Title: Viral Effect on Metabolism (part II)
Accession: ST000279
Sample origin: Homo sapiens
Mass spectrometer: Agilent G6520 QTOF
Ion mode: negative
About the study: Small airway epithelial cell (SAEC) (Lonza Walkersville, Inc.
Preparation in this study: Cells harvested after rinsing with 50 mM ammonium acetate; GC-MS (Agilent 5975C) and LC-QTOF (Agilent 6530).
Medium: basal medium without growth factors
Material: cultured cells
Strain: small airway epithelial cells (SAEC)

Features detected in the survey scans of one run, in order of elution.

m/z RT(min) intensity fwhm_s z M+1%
774.950 8.44 1.9e3 21 - -
560.920 8.44 1.5e3 30 - -
888.871 8.44 1.1e3 13 - -
943.001 8.44 1.1e3 18 - -
452.824 8.44 1.1e3 23 - -
657.035 8.46 2.9e3 23 1 22
714.994 8.46 2.8e3 23 1 28
137.035 8.46 2.2e3 84 - -
114.024 8.46 1.8e3 41 - -
770.955 8.46 1.8e3 20 - -
941.003 8.46 1.5e3 25 - -
440.034 8.46 1.2e3 8 - -
497.994 8.46 1.1e3 10 - -
322.935 8.48 2.9e3 23 - -
272.085 8.48 1.9e3 28 - -
269.979 8.48 1.8e3 35 - -
285.028 8.48 1.4e3 24 - -
890.869 8.48 1.3e3 15 - -
660.863 8.48 1.2e3 16 - -
608.897 8.48 1.2e3 19 - -
136.892 8.48 1.1e3 40 - -
490.982 8.49 3.0e3 25 - -
772.952 8.49 2.5e3 18 - -
433.025 8.49 1.9e3 32 - -
438.029 8.49 1.7e3 24 - -
832.910 8.49 1.4e3 20 - -
998.961 8.49 1.2e3 15 - -
666.858 8.49 1.1e3 16 - -
436.850 8.51 3.5e3 25 - -
662.860 8.51 2.3e3 21 - -
282.961 8.51 1.9e3 23 - -
664.857 8.51 1.7e3 20 - -
189.041 8.51 1.7e3 11 - -
395.108 8.51 1.2e3 17 - -
262.060 8.51 1.2e3 10 - -
720.820 8.51 1.2e3 18 - -
390.822 8.51 1.1e3 25 - -
434.853 8.53 2.4e3 25 - -
438.848 8.53 2.3e3 22 - -
180.994 8.53 2.1e3 14 - -
494.809 8.53 1.9e3 20 - -
393.052 8.53 1.7e3 26 - -
496.805 8.53 1.6e3 19 - -
315.033 8.53 1.3e3 32 - -
250.040 8.53 1.2e3 38 - -
251.067 8.53 1.2e3 6 - -
554.764 8.53 1.2e3 17 - -
263.052 8.54 2.3e3 56 - -
271.997 8.54 1.3e3 14 - -
388.128 8.54 1.2e3 22 - -
594.974 8.54 1.2e3 25 - -
440.038 8.54 1.1e3 7 - -
223.016 8.56 1.6e3 9 - -
323.108 8.56 1.4e3 24 - -
316.062 8.56 1.3e3 51 - -
340.919 8.56 1.2e3 27 - -
722.818 8.56 1.1e3 19 - -
640.970 8.58 3.1e3 16 - -
747.065 8.58 2.8e3 15 1 31
866.989 8.58 2.0e3 17 - -
276.049 8.58 1.4e3 65 - -
271.992 8.58 1.2e3 10 - -
270.797 8.59 1.9e3 28 - -
573.192 8.59 1.6e3 17 - -
284.958 8.59 1.4e3 27 - -
922.941 8.59 1.3e3 15 - -
689.107 8.61 2.7e3 15 - -
631.151 8.61 2.5e3 17 - -
134.896 8.61 2.5e3 45 - -
691.106 8.61 1.9e3 17 - -
805.025 8.61 1.7e3 15 - -
809.018 8.61 1.4e3 14 - -
96.922 8.61 1.1e3 39 - -
525.053 8.63 2.0e3 20 - -
864.984 8.63 1.7e3 14 1 61
756.887 8.63 1.6e3 16 - -
285.024 8.63 1.3e3 16 - -
270.974 8.63 1.2e3 18 - -
751.061 8.63 1.2e3 11 - -
583.011 8.64 2.5e3 17 - -
754.890 8.64 1.7e3 17 - -
313.019 8.64 1.1e3 13 - -
862.984 8.64 1.1e3 11 - -
696.931 8.66 3.1e3 18 1 21
694.941 8.66 2.5e3 19 - -
209.067 8.66 1.4e3 14 - -
152.937 8.66 1.4e3 100 - -
955.018 8.66 1.2e3 14 - -
236.064 8.66 1.1e3 20 - -
636.976 8.68 3.9e3 15 1 21
274.052 8.68 2.9e3 76 - -
345.089 8.68 1.9e3 104 - -
485.083 8.68 1.7e3 18 - -
161.995 8.68 1.5e3 21 - -
812.850 8.68 1.1e3 15 - -
839.097 8.69 3.3e3 16 1 32
899.055 8.69 3.0e3 17 1 31
956.986 8.69 2.6e3 40 - -
195.810 8.69 2.1e3 60 - -
897.058 8.69 2.1e3 18 - -
